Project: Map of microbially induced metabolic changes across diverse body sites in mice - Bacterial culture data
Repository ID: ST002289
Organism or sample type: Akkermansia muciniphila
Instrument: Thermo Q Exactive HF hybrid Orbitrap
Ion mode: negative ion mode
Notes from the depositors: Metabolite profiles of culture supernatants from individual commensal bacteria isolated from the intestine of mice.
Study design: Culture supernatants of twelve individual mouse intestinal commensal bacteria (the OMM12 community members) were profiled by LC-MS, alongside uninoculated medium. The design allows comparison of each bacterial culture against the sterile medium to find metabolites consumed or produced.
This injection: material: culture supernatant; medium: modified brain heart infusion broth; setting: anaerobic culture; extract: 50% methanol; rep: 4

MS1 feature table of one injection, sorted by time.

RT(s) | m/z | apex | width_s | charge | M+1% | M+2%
51 | 125.024 | 3.0e4 | 3 | - | - | -
51 | 97.931 | 2.6e4 | 11 | - | - | -
51 | 329.232 | 2.2e4 | 8 | 1 | 21 | -
51 | 138.055 | 2.1e4 | 3 | - | - | -
51 | 145.930 | 2.1e4 | 9 | - | - | -
51 | 118.924 | 2.0e4 | 12 | - | - | -
51 | 218.824 | 1.1e4 | 11 | - | - | -
51 | 173.081 | 1.0e4 | 5 | - | - | -
51 | 498.782 | 9.3e3 | 11 | - | - | -
51 | 124.040 | 9.0e3 | 4 | - | - | -
51 | 179.891 | 8.3e3 | 10 | - | - | -
51 | 328.829 | 8.1e3 | 5 | - | - | -
51 | 225.112 | 6.9e3 | 8 | - | - | -
51 | 222.840 | 6.6e3 | 42 | - | - | -
52 | 140.035 | 2.3e4 | 7 | - | - | -
52 | 162.055 | 1.1e4 | 9 | - | - | -
53 | 236.816 | 5.6e4 | 14 | - | - | -
53 | 245.848 | 2.1e4 | 14 | - | - | -
53 | 232.824 | 1.5e4 | 15 | - | - | -
53 | 334.743 | 1.5e4 | 4 | - | - | -
53 | 237.816 | 1.2e4 | 14 | - | - | -
53 | 242.853 | 9.8e3 | 14 | - | - | -
53 | 110.035 | 2.2e4 | 11 | - | - | -
53 | 307.879 | 7.2e3 | 5 | - | - | -
53 | 184.061 | 6.8e3 | 7 | - | - | -
54 | 110.024 | 1.5e4 | 5 | - | - | -
54 | 314.833 | 1.1e4 | 13 | - | - | -
54 | 214.086 | 8.7e3 | 4 | - | - | -
55 | 100.926 | 5.7e4 | 9 | - | - | -
55 | 109.029 | 3.0e4 | 3 | - | - | -
55 | 245.006 | 1.8e4 | 2 | - | - | -
55 | 187.097 | 1.5e4 | 5 | - | - | -
55 | 100.914 | 1.4e4 | 5 | - | - | -
55 | 144.955 | 1.4e4 | 10 | - | - | -
55 | 328.956 | 1.3e4 | 4 | - | - | -
55 | 305.967 | 1.3e4 | 3 | - | - | -
55 | 114.019 | 9.9e3 | 2 | - | - | -
55 | 153.019 | 9.5e3 | 3 | - | - | -
55 | 289.972 | 9.4e3 | 6 | - | - | -
55 | 323.882 | 8.6e3 | 4 | - | - | -
55 | 321.885 | 8.3e3 | 4 | - | - | -
56 | 156.102 | 5.1e4 | 3 | - | - | -
56 | 157.011 | 3.7e4 | 5 | - | - | -
56 | 100.952 | 2.3e4 | 8 | - | - | -
56 | 115.944 | 2.0e4 | 16 | - | - | -
56 | 235.925 | 1.8e4 | 10 | - | - | -
56 | 171.027 | 1.8e4 | 4 | - | - | -
56 | 212.910 | 1.3e4 | 11 | - | - | -
56 | 157.967 | 1.3e4 | 4 | - | - | -
56 | 184.934 | 1.2e4 | 5 | - | - | -
56 | 268.079 | 1.1e4 | 2 | - | - | -
56 | 164.071 | 1.0e4 | 6 | - | - | -
56 | 300.016 | 8.1e3 | 2 | - | - | -
56 | 251.920 | 7.6e3 | 9 | - | - | -
56 | 188.932 | 7.5e3 | 11 | - | - | -
56 | 500.782 | 6.9e3 | 9 | - | - | -
56 | 202.881 | 6.8e3 | 7 | - | - | -
56 | 351.845 | 6.6e3 | 8 | - | - | -
56 | 157.930 | 6.5e3 | 4 | - | - | -
56 | 102.019 | 6.5e3 | 11 | - | - | -
57 | 128.959 | 4.6e4 | 9 | - | - | -
57 | 200.128 | 3.1e4 | 4 | - | - | -
57 | 201.801 | 2.8e4 | 11 | - | - | -
57 | 163.039 | 2.7e4 | 7 | - | - | -
57 | 84.009 | 2.2e4 | 14 | - | - | -
57 | 115.897 | 2.2e4 | 16 | - | - | -
57 | 87.008 | 2.1e4 | 12 | - | - | -
57 | 330.103 | 2.0e4 | 14 | 1 | 13 | -
57 | 202.964 | 1.9e4 | 4 | - | - | -
57 | 139.944 | 1.9e4 | 6 | - | - | -
57 | 102.956 | 1.5e4 | 6 | - | - | -
57 | 102.948 | 1.5e4 | 12 | - | - | -
57 | 193.815 | 1.4e4 | 8 | - | - | -
57 | 246.846 | 1.4e4 | 6 | - | - | -
57 | 133.014 | 1.3e4 | 5 | - | - | -
57 | 116.035 | 1.3e4 | 6 | - | - | -
57 | 269.787 | 1.2e4 | 11 | 1 | 27 | 72
57 | 84.990 | 1.1e4 | 5 | - | - | -
57 | 197.045 | 1.1e4 | 3 | - | - | -
57 | 185.962 | 9.4e3 | 5 | - | - | -
57 | 88.988 | 9.2e3 | 11 | - | - | -
57 | 309.144 | 9.1e3 | 5 | - | - | -
57 | 290.852 | 9.0e3 | 11 | - | - | -
57 | 299.917 | 8.7e3 | 11 | - | - | -
57 | 243.967 | 7.7e3 | 6 | - | - | -
57 | 172.079 | 6.4e3 | 4 | - | - | -
57 | 297.732 | 5.5e4 | 5 | 1 | 13 | 49
57 | 295.735 | 4.2e4 | 7 | 1 | 13 | -
57 | 131.034 | 2.8e4 | 4 | - | - | -
57 | 233.048 | 1.9e4 | 5 | - | - | -
57 | 244.849 | 1.1e4 | 7 | - | - | -
57 | 318.206 | 1.1e4 | 4 | - | - | -
57 | 205.839 | 8.4e3 | 10 | - | - | -
57 | 207.836 | 8.2e3 | 9 | - | - | -
58 | 137.035 | 3.1e4 | 15 | - | - | -
58 | 182.988 | 2.0e4 | 5 | - | - | -
58 | 243.898 | 1.4e4 | 5 | - | - | -
58 | 218.816 | 1.1e4 | 13 | - | - | -
58 | 220.813 | 1.1e4 | 12 | - | - | -
58 | 213.888 | 7.4e3 | 9 | - | - | -
58 | 401.086 | 6.4e3 | 3 | - | - | -
59 | 253.793 | 2.4e4 | 9 | - | - | -
59 | 201.956 | 1.9e4 | 8 | - | - | -
59 | 137.024 | 1.1e4 | 6 | - | - | -
59 | 257.818 | 1.0e4 | 24 | - | - | -
59 | 155.011 | 9.7e3 | 5 | - | - | -
59 | 245.895 | 9.0e3 | 5 | - | - | -
59 | 71.014 | 7.2e3 | 8 | - | - | -
59 | 162.838 | 6.7e3 | 11 | - | - | -
59 | 160.841 | 6.6e3 | 12 | - | - | -
60 | 235.819 | 3.5e4 | 14 | - | - | -
60 | 207.050 | 1.9e4 | 9 | - | - | -
60 | 255.790 | 1.3e4 | 14 | - | - | -
60 | 119.034 | 1.3e4 | 6 | - | - | -
60 | 263.771 | 6.9e3 | 9 | - | - | -
60 | 153.868 | 3.4e4 | 34 | - | - | -
60 | 119.907 | 6.5e3 | 20 | - | - | -
60 | 305.763 | 6.3e3 | 8 | - | - | -
61 | 255.821 | 1.1e4 | 30 | - | - | -
62 | 61.988 | 4.4e4 | 11 | - | - | -
62 | 203.001 | 1.0e4 | 8 | - | - | -
63 | 188.949 | 6.4e4 | 6 | - | - | -
63 | 188.985 | 1.7e4 | 8 | - | - | -
63 | 93.009 | 1.5e4 | 11 | - | - | -
63 | 247.808 | 1.3e4 | 10 | - | - | -
63 | 143.951 | 9.7e3 | 6 | - | - | -
63 | 172.946 | 9.2e3 | 10 | - | - | -
63 | 176.874 | 8.8e3 | 11 | - | - | -
63 | 216.853 | 8.5e3 | 6 | - | - | -
63 | 189.949 | 7.8e3 | 6 | - | - | -
63 | 155.873 | 2.8e4 | 11 | - | - | -
63 | 59.013 | 1.2e4 | 5 | - | - | -
63 | 157.872 | 1.1e4 | 9 | - | - | -
64 | 110.998 | 9.3e3 | 8 | - | - | -
64 | 157.871 | 8.3e3 | 12 | - | - | -
64 | 111.041 | 7.3e3 | 11 | - | - | -
65 | 115.039 | 1.1e4 | 4 | - | - | -
66 | 118.004 | 4.2e4 | 7 | - | - | -
66 | 100.914 | 1.8e4 | 14 | - | - | -
66 | 115.897 | 1.6e4 | 20 | - | - | -
66 | 112.017 | 1.0e4 | 11 | - | - | -
66 | 73.029 | 7.8e3 | 8 | - | - | -
66 | 179.055 | 3.9e4 | 8 | 1 | 7 | -
66 | 83.025 | 1.9e4 | 4 | - | - | -
66 | 244.003 | 9.9e3 | 31 | - | - | -
67 | 115.040 | 1.4e4 | 5 | - | - | -
67 | 215.972 | 7.8e3 | 7 | - | - | -
67 | 109.999 | 7.6e3 | 7 | - | - | -
68 | 346.953 | 1.1e4 | 8 | - | - | -
68 | 305.011 | 9.4e3 | 8 | - | - | -
68 | 348.950 | 9.1e3 | 8 | - | - | -
68 | 121.981 | 7.7e3 | 3 | - | - | -
68 | 186.065 | 7.3e3 | 8 | - | - | -
69 | 90.009 | 5.6e4 | 5 | - | - | -
69 | 146.927 | 1.9e4 | 22 | - | - | -
69 | 428.184 | 1.7e4 | 8 | 1 | 22 | -
69 | 373.233 | 1.5e4 | 5 | 1 | 24 | -
69 | 354.024 | 1.4e4 | 8 | - | - | -
69 | 133.050 | 8.6e3 | 9 | - | - | -
69 | 395.214 | 7.3e3 | 6 | - | - | -
69 | 331.035 | 7.0e3 | 8 | - | - | -
69 | 270.074 | 6.4e3 | 9 | - | - | -
69 | 254.100 | 4.5e4 | 8 | 1 | 11 | -
69 | 286.037 | 2.5e4 | 8 | 1 | 11 | -
69 | 130.087 | 2.5e4 | 10 | 1 | 4 | -
69 | 84.009 | 2.0e4 | 10 | - | - | -
69 | 315.040 | 1.2e4 | 8 | - | - | -
69 | 271.129 | 8.0e3 | 12 | - | - | -
69 | 293.110 | 6.4e3 | 6 | - | - | -
70 | 151.947 | 1.5e4 | 17 | - | - | -
71 | 131.034 | 2.3e4 | 12 | - | - | -
72 | 209.044 | 9.6e3 | 8 | - | - | -
75 | 163.897 | 1.1e4 | 33 | - | - | -
75 | 83.025 | 5.6e4 | 31 | - | - | -
77 | 262.143 | 1.0e4 | 8 | 1 | 20 | -
78 | 100.926 | 2.3e4 | 11 | - | - | -
78 | 111.008 | 6.3e3 | 5 | - | - | -
80 | 84.009 | 2.5e4 | 5 | - | - | -
81 | 142.032 | 2.6e4 | 6 | - | - | -
81 | 186.022 | 2.4e4 | 7 | 1 | 12 | -
81 | 310.840 | 2.0e4 | 27 | 1 | 17 | -
81 | 155.865 | 1.9e4 | 34 | - | - | -
81 | 108.045 | 6.8e3 | 6 | - | - | -
82 | 186.076 | 5.1e4 | 7 | 1 | 9 | -
82 | 313.835 | 4.4e4 | 28 | 1 | 12 | -
82 | 93.009 | 9.1e3 | 9 | - | - | -
82 | 241.107 | 7.5e3 | 16 | - | - | -
82 | 328.808 | 4.1e4 | 33 | 1 | 23 | -
82 | 141.019 | 1.3e4 | 23 | - | - | -
83 | 142.087 | 1.5e4 | 8 | - | - | -
84 | 187.006 | 6.7e3 | 3 | - | - | -
85 | 129.055 | 7.4e3 | 26 | - | - | -
85 | 202.907 | 1.6e4 | 18 | - | - | -
86 | 344.123 | 1.3e4 | 10 | 1 | 18 | -
86 | 287.087 | 1.2e4 | 17 | - | - | -
86 | 172.061 | 7.0e3 | 7 | - | - | -
86 | 218.084 | 7.0e3 | 10 | - | - | -
86 | 251.947 | 6.9e3 | 13 | - | - | -
86 | 351.845 | 6.4e3 | 14 | - | - | -
88 | 84.009 | 3.5e4 | 8 | - | - | -
88 | 114.055 | 2.3e4 | 8 | - | - | -
88 | 212.936 | 1.4e4 | 19 | - | - | -
88 | 182.988 | 6.7e3 | 20 | - | - | -
88 | 158.045 | 5.1e4 | 8 | 1 | 5 | -
88 | 100.914 | 1.7e4 | 7 | - | - | -
88 | 115.897 | 1.5e4 | 6 | - | - | -
89 | 281.123 | 1.8e4 | 16 | - | - | -
89 | 259.107 | 1.3e4 | 12 | 1 | 15 | -
89 | 490.082 | 7.9e3 | 31 | - | - | -
90 | 306.093 | 3.3e4 | 24 | - | - | -
90 | 139.944 | 2.6e4 | 26 | - | - | -
90 | 154.050 | 1.6e4 | 11 | - | - | -
90 | 244.849 | 1.6e4 | 14 | - | - | -
90 | 246.846 | 1.4e4 | 19 | - | - | -
90 | 251.920 | 1.0e4 | 23 | - | - | -
90 | 130.050 | 7.1e3 | 13 | - | - | -
90 | 273.901 | 6.4e3 | 7 | - | - | -
91 | 84.009 | 6.5e4 | 3 | - | - | -
91 | 218.048 | 1.7e4 | 7 | - | - | -
91 | 202.107 | 1.4e4 | 8 | - | - | -
91 | 84.990 | 1.2e4 | 20 | - | - | -
91 | 234.112 | 1.4e4 | 12 | 1 | 16 | -
91 | 100.926 | 1.2e4 | 3 | - | - | -
91 | 119.036 | 6.3e3 | 14 | - | - | -
92 | 297.133 | 2.5e4 | 17 | - | - | -
92 | 333.109 | 1.1e4 | 21 | 1 | 19 | -
93 | 100.914 | 2.9e4 | 8 | - | - | -
94 | 115.943 | 2.5e4 | 11 | - | - | -
94 | 204.040 | 9.2e3 | 10 | - | - | -
94 | 185.962 | 8.1e3 | 10 | - | - | -
94 | 163.060 | 7.4e3 | 52 | - | - | -
95 | 279.095 | 1.9e4 | 9 | 1 | 14 | -
95 | 100.926 | 1.6e4 | 5 | - | - | -
95 | 382.149 | 8.9e3 | 13 | - | - | -
95 | 157.967 | 8.8e3 | 11 | - | - | -
95 | 382.196 | 7.2e3 | 6 | 1 | 13 | -
95 | 75.008 | 7.0e3 | 9 | - | - | -
96 | 100.914 | 3.4e4 | 4 | - | - | -
96 | 117.924 | 3.4e4 | 14 | - | - | -
96 | 173.962 | 3.0e4 | 10 | - | - | -
96 | 115.897 | 2.8e4 | 5 | - | - | -
96 | 234.076 | 2.1e4 | 8 | 1 | 20 | -
96 | 144.890 | 1.5e4 | 7 | - | - | -
96 | 215.001 | 1.5e4 | 32 | - | - | -
96 | 256.058 | 1.5e4 | 8 | - | - | -
96 | 194.079 | 9.3e3 | 9 | - | - | -
96 | 247.962 | 8.3e3 | 10 | - | - | -
96 | 318.026 | 6.5e3 | 9 | - | - | -
97 | 100.952 | 2.9e4 | 8 | - | - | -
97 | 367.183 | 2.5e4 | 8 | - | - | -
97 | 172.055 | 2.0e4 | 4 | 1 | 10 | -
97 | 172.139 | 1.7e4 | 5 | 1 | 13 | -
97 | 340.009 | 1.5e4 | 10 | - | - | -
97 | 247.998 | 6.7e3 | 10 | - | - | -
97 | 146.927 | 2.6e4 | 19 | - | - | -
97 | 117.928 | 1.9e4 | 15 | - | - | -
98 | 131.034 | 2.6e4 | 10 | - | - | -
98 | 100.926 | 1.8e4 | 8 | - | - | -
98 | 365.077 | 8.7e3 | 4 | - | - | -
98 | 296.064 | 6.4e3 | 13 | - | - | -
99 | 257.113 | 5.2e4 | 8 | 1 | 11 | -
99 | 184.097 | 2.6e4 | 6 | 1 | 11 | -
99 | 332.938 | 2.5e4 | 11 | - | - | -
99 | 115.943 | 2.5e4 | 5 | - | - | -
99 | 144.955 | 1.3e4 | 13 | - | - | -
99 | 470.237 | 1.3e4 | 10 | - | - | -
99 | 230.055 | 1.2e4 | 8 | - | - | -
99 | 269.916 | 1.2e4 | 5 | - | - | -
99 | 237.978 | 1.1e4 | 5 | - | - | -
99 | 317.019 | 9.3e3 | 8 | - | - | -
99 | 343.095 | 9.1e3 | 4 | - | - | -
100 | 83.025 | 5.0e4 | 3 | - | - | -
100 | 93.009 | 3.4e4 | 13 | - | - | -
100 | 241.118 | 2.6e4 | 8 | 1 | 16 | -
100 | 208.073 | 1.6e4 | 9 | 1 | 14 | 37
100 | 329.056 | 1.6e4 | 8 | 1 | 16 | -
100 | 173.094 | 1.4e4 | 9 | - | - | -
100 | 255.019 | 7.2e3 | 9 | - | - | -
100 | 144.066 | 3.0e4 | 7 | - | - | -
100 | 115.897 | 2.5e4 | 4 | - | - | -
100 | 334.935 | 2.2e4 | 12 | - | - | -
100 | 377.173 | 1.5e4 | 7 | - | - | -
100 | 184.061 | 1.4e4 | 9 | - | - | -
100 | 393.201 | 1.2e4 | 6 | 1 | 21 | -
100 | 305.113 | 6.5e3 | 6 | - | - | -
101 | 312.105 | 5.0e4 | 5 | 1 | 12 | -
101 | 116.995 | 4.3e4 | 2 | - | - | -
101 | 144.890 | 1.5e4 | 4 | - | - | -
101 | 345.111 | 1.2e4 | 3 | - | - | -
101 | 289.085 | 9.3e3 | 6 | - | - | -
101 | 328.079 | 8.9e3 | 4 | - | - | -
101 | 336.932 | 7.1e3 | 13 | - | - | -
101 | 268.025 | 6.7e3 | 4 | - | - | -
102 | 273.025 | 7.9e3 | 11 | - | - | -
102 | 154.974 | 8.3e3 | 5 | - | - | -
103 | 271.931 | 1.8e4 | 6 | - | - | -
103 | 364.909 | 8.4e3 | 5 | - | - | -
103 | 290.889 | 7.9e3 | 7 | - | - | -
103 | 100.940 | 7.0e3 | 11 | - | - | -
104 | 169.833 | 6.5e4 | 22 | - | - | -
104 | 279.856 | 5.1e4 | 20 | - | - | -
104 | 100.952 | 3.8e4 | 9 | - | - | -
104 | 169.834 | 3.2e4 | 21 | - | - | -
104 | 134.865 | 2.8e4 | 29 | - | - | -
104 | 190.964 | 2.5e4 | 15 | - | - | -
104 | 171.830 | 2.0e4 | 20 | - | - | -
104 | 137.891 | 1.6e4 | 21 | - | - | -
104 | 241.883 | 1.3e4 | 18 | - | - | -
104 | 344.077 | 8.7e3 | 6 | - | - | -
104 | 409.052 | 8.3e3 | 10 | - | - | -
104 | 100.914 | 3.5e4 | 5 | - | - | -
104 | 116.681 | 1.2e4 | 3 | - | - | -
104 | 98.949 | 1.2e4 | 10 | - | - | -
104 | 226.801 | 1.1e4 | 19 | - | - | -
104 | 303.994 | 1.0e4 | 10 | - | - | -
104 | 384.855 | 8.8e3 | 7 | - | - | -
104 | 134.896 | 6.9e3 | 26 | - | - | -
105 | 117.010 | 3.4e4 | 5 | - | - | -
105 | 273.977 | 2.2e4 | 10 | 1 | 24 | -
106 | 281.853 | 1.8e4 | 20 | - | - | -
106 | 73.041 | 1.4e4 | 6 | - | - | -
106 | 173.828 | 1.1e4 | 12 | - | - | -
106 | 116.687 | 9.6e3 | 8 | - | - | -
106 | 59.996 | 9.2e3 | 7 | - | - | -
106 | 380.937 | 7.3e3 | 6 | - | - | -
106 | 100.941 | 6.5e3 | 11 | - | - | -
106 | 117.010 | 5.2e4 | 6 | 1 | 6 | -
106 | 117.027 | 4.2e4 | 4 | - | - | -
106 | 117.029 | 3.8e4 | 4 | - | - | -
106 | 100.926 | 1.6e4 | 8 | - | - | -
106 | 217.002 | 1.4e4 | 10 | - | - | -
106 | 214.917 | 7.9e3 | 15 | - | - | -
107 | 117.008 | 4.3e4 | 3 | 1 | 6 | -
107 | 288.964 | 3.8e4 | 16 | - | - | -
107 | 218.948 | 3.2e4 | 13 | - | - | -
107 | 360.105 | 9.8e3 | 7 | 1 | 25 | -
107 | 412.052 | 8.4e3 | 6 | - | - | -
107 | 382.935 | 6.5e3 | 7 | - | - | -
108 | 100.914 | 3.4e4 | 6 | - | - | -
108 | 413.008 | 9.7e3 | 4 | - | - | -
108 | 198.933 | 3.0e4 | 11 | - | - | -
108 | 235.045 | 2.4e4 | 11 | - | - | -
108 | 257.946 | 1.9e4 | 18 | - | - | -
108 | 320.021 | 1.8e4 | 6 | - | - | -
108 | 154.943 | 1.0e4 | 10 | - | - | -
108 | 243.880 | 9.8e3 | 11 | - | - | -
108 | 259.771 | 7.8e3 | 10 | - | - | -
109 | 116.035 | 1.9e4 | 14 | - | - | -
109 | 116.714 | 1.5e4 | 10 | - | - | -
109 | 117.924 | 1.4e4 | 8 | - | - | -
109 | 316.868 | 1.4e4 | 15 | - | - | -
109 | 128.928 | 1.4e4 | 26 | - | - | -
109 | 296.966 | 4.7e4 | 15 | - | - | -
109 | 317.967 | 3.4e4 | 12 | 1 | 16 | -
109 | 83.025 | 2.6e4 | 10 | - | - | -
109 | 298.964 | 2.4e4 | 16 | - | - | -
109 | 271.962 | 1.4e4 | 14 | - | - | -
109 | 124.954 | 1.4e4 | 11 | - | - | -
109 | 232.938 | 1.1e4 | 13 | - | - | -
109 | 274.999 | 8.0e3 | 15 | - | - | -
110 | 137.966 | 2.1e4 | 14 | - | - | -
110 | 109.933 | 2.0e4 | 21 | - | - | -
110 | 96.960 | 1.9e4 | 15 | - | - | -
110 | 146.927 | 1.8e4 | 8 | - | - | -
110 | 202.035 | 9.7e3 | 15 | - | - | -
110 | 258.006 | 7.4e3 | 6 | - | - | -
111 | 238.925 | 1.1e4 | 11 | - | - | -
111 | 136.974 | 1.1e4 | 11 | - | - | -
111 | 274.004 | 1.0e4 | 16 | - | - | -
111 | 410.051 | 7.3e3 | 3 | - | - | -
111 | 117.047 | 2.6e4 | 4 | 1 | 9 | -
111 | 117.029 | 2.6e4 | 5 | 1 | 10 | 93
111 | 116.681 | 2.2e4 | 6 | - | - | -
111 | 216.884 | 1.5e4 | 13 | - | - | -
111 | 117.351 | 1.3e4 | 6 | - | - | -
111 | 117.998 | 1.2e4 | 13 | - | - | -
111 | 100.926 | 9.9e3 | 4 | - | - | -
112 | 117.008 | 4.1e4 | 4 | - | - | -
112 | 117.358 | 2.0e4 | 6 | - | - | -
112 | 116.687 | 1.3e4 | 9 | - | - | -
112 | 216.885 | 1.3e4 | 10 | - | - | -
112 | 287.956 | 9.7e3 | 12 | - | - | -
112 | 402.124 | 7.2e3 | 19 | - | - | -
113 | 116.992 | 3.7e4 | 5 | 3 | 29 | -
113 | 117.046 | 3.2e4 | 3 | - | - | -
113 | 215.936 | 2.3e4 | 14 | - | - | -
113 | 279.008 | 1.9e4 | 19 | - | - | -
113 | 226.799 | 8.5e3 | 10 | - | - | -
113 | 224.802 | 2.7e4 | 24 | - | - | -
113 | 333.962 | 1.8e4 | 13 | - | - | -
113 | 136.862 | 1.7e4 | 26 | - | - | -
113 | 527.248 | 1.3e4 | 21 | - | - | -
114 | 100.952 | 3.2e4 | 10 | 1 | 11 | -
114 | 100.914 | 3.0e4 | 4 | - | - | -
114 | 226.071 | 1.7e4 | 9 | - | - | -
114 | 73.041 | 1.6e4 | 10 | - | - | -
114 | 397.034 | 1.3e4 | 14 | - | - | -
114 | 217.003 | 1.2e4 | 8 | - | - | -
114 | 118.046 | 1.2e4 | 6 | - | - | -
114 | 456.876 | 8.3e3 | 7 | - | - | -
